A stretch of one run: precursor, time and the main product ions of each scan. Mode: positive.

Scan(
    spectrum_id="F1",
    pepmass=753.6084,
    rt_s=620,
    mz_array=np.array([184.074, 631.567, 751.547, 271.264, 169.192, 750.546, 750.509, 103.077, 329.302, 213.224, 146.093, 632.564, 113.135, 124.081, 149.000, 185.077, 733.509, 117.093, 87.043, 734.014, 71.068, 175.133]),
    intensity_array=np.array([100, 31, 18, 13, 11, 10, 9, 9, 8, 8, 7, 7, 6, 6, 6, 6, 5, 5, 5, 4, 4, 4])
)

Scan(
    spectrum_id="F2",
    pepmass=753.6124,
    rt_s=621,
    mz_array=np.array([184.074, 631.564, 751.528, 632.568, 271.263, 185.076, 169.196, 148.998, 750.565, 103.075, 113.130, 571.479, 213.221, 750.502, 625.521, 95.086, 337.274, 183.041, 369.340, 146.094]),
    intensity_array=np.array([100, 14, 8, 7, 7, 7, 7, 6, 5, 4, 3, 3, 3, 3, 3, 2, 2, 2, 2, 2])
)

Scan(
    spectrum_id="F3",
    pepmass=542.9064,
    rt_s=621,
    mz_array=np.array([205.066, 133.085, 365.103]),
    intensity_array=np.array([100, 52, 49])
)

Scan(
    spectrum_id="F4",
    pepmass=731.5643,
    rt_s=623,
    mz_array=np.array([731.564, 184.074, 587.493, 603.532, 589.518, 550.515, 586.484, 728.473, 605.553, 551.527, 588.504, 727.971, 604.537, 585.495, 590.522, 263.242, 532.504, 296.293, 124.078, 276.271, 148.994, 568.522]),
    intensity_array=np.array([100, 7, 6, 5, 4, 3, 2, 2, 2, 2, 2, 2, 1, 1, 1, 1, 1, 1, 1, 1, 1, 1])
)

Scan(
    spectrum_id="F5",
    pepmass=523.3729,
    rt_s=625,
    mz_array=np.array([523.372, 522.596, 523.602, 522.368]),
    intensity_array=np.array([100, 42, 12, 3])
)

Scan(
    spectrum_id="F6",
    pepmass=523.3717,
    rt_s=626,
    mz_array=np.array([523.371, 522.596, 523.605]),
    intensity_array=np.array([100, 34, 9])
)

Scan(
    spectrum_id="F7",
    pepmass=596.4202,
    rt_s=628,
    mz_array=np.array([596.419, 289.159]),
    intensity_array=np.array([100, 5])
)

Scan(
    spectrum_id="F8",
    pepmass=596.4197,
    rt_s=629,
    mz_array=np.array([596.418, 310.316, 205.070, 203.052]),
    intensity_array=np.array([100, 7, 4, 3])
)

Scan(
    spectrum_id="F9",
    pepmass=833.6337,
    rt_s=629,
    mz_array=np.array([833.633, 184.075, 831.574, 117.091, 148.999, 707.590, 830.565, 447.281, 685.611, 233.176, 573.493, 505.330, 575.495, 577.517, 124.084]),
    intensity_array=np.array([100, 2, 2, 2, 2, 2, 2, 1, 1, 1, 1, 1, 1, 1, 1])
)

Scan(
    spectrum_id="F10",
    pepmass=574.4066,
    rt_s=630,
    mz_array=np.array([574.404, 571.384]),
    intensity_array=np.array([100, 5])
)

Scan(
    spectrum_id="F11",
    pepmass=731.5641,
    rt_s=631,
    mz_array=np.array([731.565, 603.536, 184.074, 589.512, 693.445, 573.486, 605.552, 595.469, 728.490, 606.558, 164.008, 604.537, 548.477, 727.982, 124.082, 590.519, 205.072, 439.221, 107.086]),
    intensity_array=np.array([100, 9, 4, 4, 4, 4, 3, 3, 3, 3, 2, 2, 2, 2, 2, 2, 2, 2, 2])
)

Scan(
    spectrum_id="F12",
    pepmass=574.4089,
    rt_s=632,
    mz_array=np.array([574.405, 571.391, 571.055, 89.059]),
    intensity_array=np.array([100, 8, 7, 4])
)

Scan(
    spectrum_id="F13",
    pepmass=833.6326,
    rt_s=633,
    mz_array=np.array([833.632, 148.999, 621.424, 447.292, 175.136, 389.254, 679.451, 117.092, 563.375, 505.332, 233.176, 115.076, 157.122, 707.592, 490.144, 795.535, 737.496, 800.398, 818.399, 313.197, 445.278, 464.128]),
    intensity_array=np.array([100, 4, 3, 3, 3, 3, 3, 3, 3, 2, 2, 2, 2, 2, 2, 2, 2, 2, 2, 1, 1, 1])
)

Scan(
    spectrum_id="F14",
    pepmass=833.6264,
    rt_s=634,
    mz_array=np.array([833.631, 117.092, 447.293, 505.333, 389.249, 157.106, 563.376, 679.462, 233.173, 573.485, 737.504, 707.607, 621.421, 148.999, 115.075, 687.621, 795.537, 818.415, 229.928, 800.389, 313.197, 331.213]),
    intensity_array=np.array([100, 8, 7, 6, 6, 6, 6, 5, 5, 5, 4, 4, 4, 4, 3, 3, 3, 3, 3, 3, 3, 2])
)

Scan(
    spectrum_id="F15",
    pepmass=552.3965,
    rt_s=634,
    mz_array=np.array([552.394, 550.631, 205.072]),
    intensity_array=np.array([100, 52, 7])
)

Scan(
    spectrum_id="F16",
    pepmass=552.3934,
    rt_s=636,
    mz_array=np.array([552.393, 550.627, 262.256, 87.045, 282.282]),
    intensity_array=np.array([100, 26, 4, 3, 3])
)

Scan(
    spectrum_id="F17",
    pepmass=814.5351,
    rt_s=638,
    mz_array=np.array([814.534, 685.619, 686.622, 687.625, 591.372, 184.073, 475.286, 573.490, 707.457, 631.565, 200.120, 692.668, 533.334, 574.499, 649.407, 229.140, 791.538, 766.499, 708.468, 792.024, 115.076, 87.044]),
    intensity_array=np.array([100, 10, 9, 7, 6, 5, 5, 5, 4, 4, 3, 3, 3, 3, 2, 2, 2, 2, 2, 2, 2, 2])
)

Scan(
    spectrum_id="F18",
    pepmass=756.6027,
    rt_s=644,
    mz_array=np.array([184.074, 276.269, 558.525, 576.533, 277.272, 300.291, 559.530, 396.349, 259.241, 631.566, 738.589, 560.540, 294.281, 577.541, 754.533, 164.009, 599.505, 185.078, 621.485, 366.336, 719.458, 739.591]),
    intensity_array=np.array([100, 86, 32, 22, 20, 18, 17, 15, 13, 10, 10, 10, 10, 9, 9, 9, 8, 7, 7, 6, 5, 5])
)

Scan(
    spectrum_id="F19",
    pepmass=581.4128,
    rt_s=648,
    mz_array=np.array([581.413, 579.354, 282.279, 579.552, 313.320, 341.318, 324.296, 296.254, 310.308, 299.306, 438.281]),
    intensity_array=np.array([100, 37, 23, 11, 10, 9, 9, 8, 8, 7, 6])
)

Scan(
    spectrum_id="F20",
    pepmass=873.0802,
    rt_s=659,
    mz_array=np.array([873.079, 591.370, 533.333, 417.249, 649.418, 707.459, 475.289, 765.497, 157.124, 870.605, 87.044, 871.093, 592.375, 823.531, 650.408, 824.536, 850.085, 200.122, 534.334, 766.510, 767.512, 870.090]),
    intensity_array=np.array([100, 8, 6, 5, 5, 5, 5, 4, 4, 4, 4, 4, 3, 3, 2, 2, 2, 2, 2, 2, 2, 2])
)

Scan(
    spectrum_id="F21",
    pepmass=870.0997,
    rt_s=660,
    mz_array=np.array([200.123, 649.412, 707.450, 87.045, 591.373, 475.285, 533.326, 823.534, 592.381, 157.120, 870.094, 115.074, 319.219, 765.499, 866.586, 203.133, 476.297, 175.134, 417.254, 708.448, 206.141]),
    intensity_array=np.array([100, 99, 89, 83, 81, 59, 54, 50, 48, 46, 45, 36, 35, 35, 34, 33, 33, 32, 32, 27, 27])
)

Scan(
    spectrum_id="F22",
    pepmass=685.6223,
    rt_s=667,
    mz_array=np.array([386.342, 683.480, 384.326, 683.981, 387.345, 667.610, 403.367, 385.328, 401.351, 105.067, 625.382, 647.369, 683.391, 547.473, 569.303, 513.265, 404.376, 386.294, 402.359]),
    intensity_array=np.array([100, 72, 47, 47, 22, 17, 15, 12, 12, 9, 9, 9, 8, 7, 7, 7, 6, 6, 6])
)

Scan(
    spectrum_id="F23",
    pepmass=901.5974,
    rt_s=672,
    mz_array=np.array([901.596, 823.538, 591.361, 475.285, 533.330, 881.579, 707.449, 599.503, 765.481, 765.519, 200.126, 476.287, 87.044, 649.420, 650.409]),
    intensity_array=np.array([100, 8, 7, 6, 6, 6, 6, 5, 4, 4, 4, 4, 3, 3, 3])
)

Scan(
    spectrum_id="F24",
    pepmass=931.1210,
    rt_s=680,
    mz_array=np.array([931.118, 533.329, 707.447, 762.512, 928.634, 765.490, 928.146, 200.123, 823.541, 475.293, 591.372, 649.428, 417.248, 881.581, 164.009, 929.153, 87.045, 115.078, 157.119, 203.129, 175.135, 258.160]),
    intensity_array=np.array([100, 7, 6, 6, 5, 5, 5, 5, 4, 4, 4, 3, 3, 3, 3, 3, 3, 3, 3, 2, 2, 2])
)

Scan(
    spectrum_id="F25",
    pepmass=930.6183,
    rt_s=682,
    mz_array=np.array([930.619, 762.504, 707.453, 765.502, 200.123, 928.148, 533.329, 928.641, 823.547, 157.124, 591.378, 763.506, 649.420, 650.417, 475.292, 99.080, 592.371, 881.573, 417.250, 164.008, 359.203, 599.497]),
    intensity_array=np.array([100, 7, 6, 6, 5, 5, 5, 5, 4, 4, 4, 4, 4, 3, 3, 3, 3, 3, 3, 2, 2, 2])
)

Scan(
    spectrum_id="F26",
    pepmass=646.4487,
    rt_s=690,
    mz_array=np.array([643.437, 447.294, 533.334, 632.426, 644.093, 496.330, 351.728, 380.244, 643.776, 568.370, 87.045]),
    intensity_array=np.array([100, 98, 81, 73, 63, 62, 53, 52, 50, 46, 45])
)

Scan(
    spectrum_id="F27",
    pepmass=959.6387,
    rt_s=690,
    mz_array=np.array([959.640, 649.408, 957.152, 87.044, 475.288, 99.081, 765.498, 591.369, 533.320, 957.671, 157.122, 563.373, 200.124, 417.236, 117.092, 823.526, 707.444, 621.406, 882.595, 881.578, 203.130, 649.356]),
    intensity_array=np.array([100, 9, 8, 8, 8, 7, 7, 7, 6, 5, 5, 5, 4, 4, 4, 4, 3, 3, 3, 3, 3, 3])
)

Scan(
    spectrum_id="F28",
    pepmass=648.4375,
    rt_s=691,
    mz_array=np.array([648.441, 337.104, 646.458, 389.248, 438.287, 282.318, 447.292, 365.147, 563.381]),
    intensity_array=np.array([100, 8, 7, 6, 5, 4, 4, 4, 3])
)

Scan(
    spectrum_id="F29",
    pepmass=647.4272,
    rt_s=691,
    mz_array=np.array([647.422, 337.108, 371.241, 591.371, 539.348, 313.212, 621.422, 643.779, 409.267, 632.415, 481.310, 505.329, 632.093, 645.473, 622.419, 447.304]),
    intensity_array=np.array([100, 19, 13, 12, 11, 11, 10, 10, 10, 10, 9, 9, 9, 8, 8, 8])
)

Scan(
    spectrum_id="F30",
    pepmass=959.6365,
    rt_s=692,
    mz_array=np.array([959.641, 957.666, 707.455, 475.294, 417.245, 533.334, 957.167, 591.370, 649.414, 708.460, 99.081, 823.530, 650.420, 765.483, 621.436, 936.641, 533.288, 117.088, 229.144, 233.176]),
    intensity_array=np.array([100, 7, 6, 6, 5, 5, 5, 5, 4, 4, 3, 3, 3, 3, 2, 2, 2, 2, 2, 2])
)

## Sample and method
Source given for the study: food metagenome
MS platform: maXis
This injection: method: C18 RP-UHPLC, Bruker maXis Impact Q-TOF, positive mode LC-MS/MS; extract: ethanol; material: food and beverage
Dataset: Global Foodomics dataset 3500
